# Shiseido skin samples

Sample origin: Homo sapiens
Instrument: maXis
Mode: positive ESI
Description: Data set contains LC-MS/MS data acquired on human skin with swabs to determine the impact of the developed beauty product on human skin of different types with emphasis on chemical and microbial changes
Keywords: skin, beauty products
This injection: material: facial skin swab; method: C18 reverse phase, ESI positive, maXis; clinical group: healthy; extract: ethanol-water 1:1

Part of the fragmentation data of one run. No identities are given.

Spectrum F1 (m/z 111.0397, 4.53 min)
91.028 100
88.024 99
97.029 96
79.017 80
100.034 49
92.984 36
99.013 35
92.942 34
74.975 22
90.029 5

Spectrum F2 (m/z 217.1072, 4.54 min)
217.104 100
200.951 14
204.952 8
174.973 7
84.959 6
188.967 3
214.959 3
155.122 2

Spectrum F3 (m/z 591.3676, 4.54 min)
103.074 100
133.084 50
117.090 38
235.149 38
239.140 34
589.325 30
224.134 29
329.895 25
546.166 25
377.148 24
275.154 24
471.720 24
161.064 23
344.874 22
448.287 22
468.805 22
209.130 21
497.818 21
147.099 21
588.827 21
196.123 21
398.820 21

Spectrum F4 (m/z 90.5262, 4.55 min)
88.023 100
79.019 51

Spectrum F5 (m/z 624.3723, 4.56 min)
624.370 100
103.075 10
621.890 8
621.368 8
622.030 7
622.384 6
147.104 6
173.100 4
191.130 4
416.808 4
419.233 4
475.255 4
296.844 4
621.410 3
588.194 3
605.657 3
391.136 3
161.119 3
580.957 3
438.337 3
564.945 3
523.309 3

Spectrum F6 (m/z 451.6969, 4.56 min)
440.191 100
440.687 54
431.682 37
103.075 26
133.086 24
431.185 23
291.117 20
214.993 19
177.113 19
441.190 18
147.100 18
449.209 17
170.997 16
186.992 15
222.993 13
405.881 13
324.806 13
431.854 13
393.985 13
215.124 12
287.160 12
195.094 12

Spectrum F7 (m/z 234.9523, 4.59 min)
234.950 100
175.935 28
216.944 24
199.934 16
198.060 15
216.925 15
207.055 13

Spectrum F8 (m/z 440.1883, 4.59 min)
440.184 100
398.173 85
403.319 77
233.160 76
215.919 74
311.002 73
372.793 72
415.143 71
437.255 70
350.861 64
255.223 63
257.078 57
280.049 57
133.084 55
387.283 51
395.291 50
103.075 49
342.235 49
438.245 49
420.839 48
411.322 45
428.389 41

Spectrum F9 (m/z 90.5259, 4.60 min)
88.023 100
82.470 53
79.020 51
81.520 41
81.027 4

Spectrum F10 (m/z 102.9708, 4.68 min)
84.960 100
102.970 36

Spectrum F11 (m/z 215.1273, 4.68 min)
105.055 100
166.936 18
184.940 18
168.017 16
161.130 14
191.943 13
106.061 13
207.055 13
173.011 11
191.028 8

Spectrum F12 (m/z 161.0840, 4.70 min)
143.998 100
125.985 36
109.046 35
120.058 28
102.974 25
129.064 24
138.022 23
84.959 21

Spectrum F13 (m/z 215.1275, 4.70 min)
105.055 100
202.952 29
128.986 29
204.065 27
191.972 26
174.974 25
203.043 21
202.107 20
215.129 17

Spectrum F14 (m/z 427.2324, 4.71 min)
427.232 100
272.826 2
89.061 2
133.083 2
103.075 2
102.066 2
247.163 2
404.859 2
339.390 2
286.865 2
189.118 2
265.111 2
177.118 1
208.263 1
308.920 1
316.955 1
391.285 1
131.088 1
262.099 1
389.846 1
410.861 1
411.868 1

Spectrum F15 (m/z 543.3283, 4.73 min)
507.497 100
498.500 57
543.326 37
103.076 29
516.504 23
508.003 23
377.965 19
321.933 17
508.509 17
487.802 16
388.893 15
329.891 15
541.386 15
420.827 15
224.885 14
446.868 14
390.363 13
131.104 13
375.811 13
462.180 13
431.866 13
369.376 13

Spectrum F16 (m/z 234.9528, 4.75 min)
234.955 100
216.942 68
211.964 55
95.086 35
180.061 34
175.936 32
198.934 26
210.942 24
203.915 24
219.091 22
221.961 22
217.936 17
97.096 12

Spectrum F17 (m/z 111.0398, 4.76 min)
79.018 100
88.022 82
97.027 37

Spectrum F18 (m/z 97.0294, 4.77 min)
78.998 100
87.007 94

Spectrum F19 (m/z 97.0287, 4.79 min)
78.997 100

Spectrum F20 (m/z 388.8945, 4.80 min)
388.889 100
368.885 75
292.907 69
314.860 60
350.861 53
370.871 49
314.836 44
336.883 44
335.862 41
332.862 39
231.124 37
321.881 34
386.881 33
324.213 32
351.145 30
334.869 29
362.007 28
263.882 27
387.126 27
316.851 27
217.162 26
364.870 26

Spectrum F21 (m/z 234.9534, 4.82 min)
216.942 100
199.924 62
198.936 60
203.932 53
125.990 44
152.953 41
163.030 41
216.050 34
208.052 30
213.944 28
219.070 9

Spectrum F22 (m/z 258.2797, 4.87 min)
258.278 100
249.146 7
199.171 4
238.959 3
223.162 3
150.811 1
222.907 1
201.024 1

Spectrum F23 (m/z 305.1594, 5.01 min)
305.156 100
268.261 14
196.872 13
195.086 13
191.107 12
287.116 12
266.886 12
163.147 10
267.917 10
123.118 9
303.146 9
111.082 9
259.114 8
220.892 7
301.922 6
287.257 4
303.122 3
279.935 2

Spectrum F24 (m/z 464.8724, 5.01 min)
446.861 100
464.871 89
392.835 70
370.875 48
447.850 48
374.819 42
422.833 37
314.847 37
210.144 36
215.892 36
443.815 35
350.418 35
229.181 34
329.892 30
402.008 29
350.864 29
362.221 29
323.201 27
375.157 27
332.372 26
411.867 26
436.850 25

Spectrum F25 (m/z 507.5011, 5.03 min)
507.496 100
498.490 49
133.085 48
177.108 33
191.131 33
103.075 29
161.117 24
117.092 24
498.998 20
245.071 14
365.699 14
147.146 13
223.906 13
253.146 13
358.697 12
225.151 12
297.870 12
308.121 12
435.773 12
108.076 11
431.266 11
89.058 11

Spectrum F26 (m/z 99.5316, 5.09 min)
88.024 100
97.030 69
91.027 63
96.010 28
79.021 25
82.023 8
88.099 7
93.973 7

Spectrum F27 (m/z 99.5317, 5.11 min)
88.023 100
97.029 60
79.017 20
96.014 17
87.002 12

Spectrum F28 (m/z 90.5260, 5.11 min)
88.024 100
79.018 49
88.523 11

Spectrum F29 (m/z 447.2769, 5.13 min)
447.275 100
445.267 15
444.767 13
103.078 9
445.316 6
147.101 5
223.930 5
213.111 5
343.206 5
444.266 5
387.227 5
81.035 4
364.215 4
423.247 4
221.147 4
428.851 4
320.884 4
131.108 4
291.901 4
117.089 4
318.705 4
158.130 4

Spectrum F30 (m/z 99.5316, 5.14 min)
88.023 100
87.004 31
79.017 23
88.102 11

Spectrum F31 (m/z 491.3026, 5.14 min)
491.301 100
103.073 10
241.938 9
488.780 9
483.500 8
488.294 8
412.072 8
340.163 6
194.117 6
233.064 6
488.813 6
390.158 5
453.844 5
465.966 5
389.205 5
428.856 5
479.300 4
175.078 4
107.069 4
332.207 4
481.821 4
342.204 4

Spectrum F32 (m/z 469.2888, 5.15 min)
469.289 100
466.285 17
466.789 9
232.133 8
209.125 8
184.073 7
216.143 7
467.282 7
416.832 7
261.101 6
239.127 6
450.226 6
458.817 6
251.128 6
202.115 6
147.106 6
251.088 6
443.828 6
195.039 6
349.900 5
348.819 5
103.078 5

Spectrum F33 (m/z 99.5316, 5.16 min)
88.023 100
97.030 29
79.019 12
91.027 10

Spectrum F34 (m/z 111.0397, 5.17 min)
88.024 100
97.027 33
79.017 25
109.038 17
92.985 15
101.078 11

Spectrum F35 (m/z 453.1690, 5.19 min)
453.167 100
320.835 5
437.193 5
221.065 5
380.952 5
415.901 4
384.165 4
327.877 4
251.077 4
450.995 4
296.325 4
214.896 3
280.926 3
305.126 3
268.266 3
371.278 3
447.258 3
422.229 3
265.098 3
244.128 3
293.871 3
247.021 3

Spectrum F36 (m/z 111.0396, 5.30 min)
105.014 100
99.013 97
89.956 88
104.994 70
97.026 64

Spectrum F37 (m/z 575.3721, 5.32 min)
573.324 100
103.076 62
573.823 51
542.337 24
177.112 21
147.101 17
348.202 14
373.453 14
343.051 14
131.107 12
311.204 12
143.084 12
191.129 12
205.143 11
190.141 11
404.807 11
160.102 11
252.181 11
87.080 11
189.110 11
207.081 10
317.195 10

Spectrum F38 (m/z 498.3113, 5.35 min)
498.311 100
495.296 12
496.301 6
103.075 5
495.810 5
161.117 4
267.175 3
117.091 3
321.891 3
307.156 3
227.099 3
468.825 3
373.226 3
289.193 3
353.834 3
330.408 2
241.886 2
247.091 2
312.196 2
455.655 2
132.108 2
165.101 2

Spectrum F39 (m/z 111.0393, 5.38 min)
97.029 100
88.021 44
79.017 25
87.005 23
91.027 22
87.966 17

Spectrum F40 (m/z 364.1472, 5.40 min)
341.129 100
359.145 58
190.953 54
344.876 46
172.940 30
208.961 25
364.150 22
345.119 17
337.385 14
192.879 13
305.114 13
210.897 12
261.171 12
321.259 12
172.988 11
264.932 11
85.102 11
127.146 11
290.851 10
359.229 10
337.817 10
208.846 10

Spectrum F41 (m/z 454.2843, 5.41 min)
454.283 100
133.084 16
103.078 14
177.110 12
168.112 12
362.886 12
369.865 12
358.936 11
254.127 11
263.187 10
221.138 10
125.096 10
358.153 10
337.104 10
349.392 10
307.210 9
384.365 8
216.138 8
429.459 8
126.060 8
373.213 8
134.087 7

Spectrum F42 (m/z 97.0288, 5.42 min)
97.008 100

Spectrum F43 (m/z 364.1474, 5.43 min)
341.130 100
359.146 76
190.953 41
344.880 36
172.945 27
154.932 16
360.146 16
344.130 16
297.075 16
196.971 15
191.025 14
305.114 13
221.922 12
361.164 12
279.916 12
230.928 12
85.102 11
278.138 11
97.008 11
306.256 11
273.856 10
81.070 9

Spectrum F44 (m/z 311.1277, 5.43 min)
311.125 100
142.947 12
292.918 9
300.914 7
185.065 7
265.891 7
226.138 6
112.075 6
286.825 6
241.144 6
254.881 6
304.837 5
291.992 5
199.080 4
269.136 4
248.942 4
85.100 4
308.044 2
179.011 1
288.345 1
308.773 1

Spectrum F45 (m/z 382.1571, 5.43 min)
341.133 100
359.144 84
377.153 54
190.951 48
382.160 30
364.143 29
246.909 18
260.908 11
378.171 11
323.111 11
352.676 11
268.908 11
360.160 10
299.161 10
334.103 10
373.191 10
347.141 9
136.923 8
272.827 8
351.373 8
208.975 7
231.979 7

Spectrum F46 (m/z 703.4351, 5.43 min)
703.434 100
700.942 6
701.446 4
131.106 3
117.094 3
133.087 2
700.417 2
367.049 2
699.390 2
284.686 2
517.782 2
621.380 2
686.732 2
135.092 2
300.207 2
435.327 1
598.888 1
601.310 1
97.103 1
521.287 1
373.337 1
103.080 1

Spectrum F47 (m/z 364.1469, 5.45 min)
341.131 100
359.142 90
342.127 31
190.960 30
344.125 23
178.990 21
172.944 21
208.965 17
194.948 13
359.185 13
324.946 11
315.004 11
291.111 11
230.930 11
138.917 10
362.257 10
210.953 10
361.132 10
323.103 10
349.114 9
328.899 9
355.123 9

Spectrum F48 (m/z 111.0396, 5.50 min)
79.021 100
87.005 58
89.020 54
88.022 46
99.015 44
97.986 8

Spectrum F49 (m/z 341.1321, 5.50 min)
268.262 100
269.259 38
190.953 37
241.941 30
339.246 29
299.904 25
236.880 25
258.918 25
256.175 22
302.037 18
282.275 16
228.267 16
309.969 13
339.076 13
322.794 12
292.929 11
338.897 10
286.102 5
270.726 4

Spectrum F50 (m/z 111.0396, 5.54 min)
81.953 100
75.942 94
83.059 90
100.031 82
98.941 70
97.090 55

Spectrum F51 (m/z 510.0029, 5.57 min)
507.499 100
498.492 70
133.087 27
508.490 22
507.991 21
103.075 21
506.819 15
499.006 15
454.956 14
117.095 13
177.092 13
147.101 13
195.100 13
355.792 12
335.139 12
232.921 12
395.487 12
494.534 12
379.725 12
507.541 12
245.893 11
199.960 11

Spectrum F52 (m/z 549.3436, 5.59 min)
549.343 100
546.845 11
546.327 7
133.092 6
191.129 5
103.078 4
260.158 4
525.652 4
547.343 4
493.284 3
525.946 3
291.119 3
147.100 3
312.199 3
546.885 3
387.191 3
546.392 3
388.189 3
253.165 3
186.900 3
372.267 3
479.446 3

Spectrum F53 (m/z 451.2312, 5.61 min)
451.229 100
367.819 11
293.124 9
391.354 7
257.173 7
426.252 7
86.023 7
449.508 6
270.940 6
391.245 6
361.179 6
409.057 6
431.878 6
240.180 6
325.101 5
443.038 5
181.035 5
377.085 5
360.863 5
388.996 5
449.279 5
133.086 5

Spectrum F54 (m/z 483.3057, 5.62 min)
483.307 100
481.290 18
310.914 14
103.077 13
480.295 13
133.084 11
464.874 9
187.118 7
89.060 6
278.013 6
165.099 5
117.088 5
192.874 5
314.850 5
481.798 5
430.189 4
247.873 4
405.055 4
193.948 4
278.973 4
407.191 4
363.164 4

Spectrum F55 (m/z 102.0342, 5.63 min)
84.963 100
97.027 40
88.022 23
79.015 23
84.986 15

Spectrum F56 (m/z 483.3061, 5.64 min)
483.304 100
481.293 46
117.089 29
480.796 26
464.877 19
406.828 15
480.287 14
199.169 14
472.318 13
232.981 13
387.982 12
241.934 12
447.092 11
225.141 11
243.015 11
456.559 11
359.199 11
370.846 11
103.064 10
161.065 10
376.168 10
169.113 10

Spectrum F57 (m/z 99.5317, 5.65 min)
88.023 100
97.029 37
79.018 26
96.008 17
82.023 9
92.045 7
90.020 6
89.029 5

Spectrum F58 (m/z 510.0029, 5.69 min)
507.499 100
498.495 63
508.015 28
321.926 26
507.930 23
275.342 23
453.959 22
489.489 22
330.978 21
396.834 21
401.794 20
478.836 20
496.606 20
227.966 20
367.775 19
431.274 19
498.985 18
429.087 18
157.086 18
465.749 18
486.147 18
337.392 17

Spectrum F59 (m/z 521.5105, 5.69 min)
507.503 100
498.489 65
507.996 60
184.071 32
480.498 27
499.003 23
229.922 20
274.887 20
451.493 19
471.566 17
433.475 16
321.928 16
521.513 16
245.065 15
502.332 14
104.109 14
501.145 13
478.063 13
516.499 13
313.953 13
247.938 13
343.141 12

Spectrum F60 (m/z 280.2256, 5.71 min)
280.227 100
269.919 28
215.931 21
203.218 19
184.944 19
242.902 19
225.893 18
257.924 18
241.949 18
184.072 16
250.947 16
278.176 14
193.943 13
133.064 13
151.152 12
248.948 12
262.906 12
219.019 12
240.106 11
234.072 10
151.061 10
175.147 9

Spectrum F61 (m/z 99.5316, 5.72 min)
88.023 100
97.031 82
98.030 22
91.027 22
79.016 20

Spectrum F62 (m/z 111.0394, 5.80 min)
88.025 100
97.028 46
79.019 25

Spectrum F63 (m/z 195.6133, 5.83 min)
176.977 100
167.020 37
166.093 33
162.925 26
172.093 22
177.034 12
177.999 10
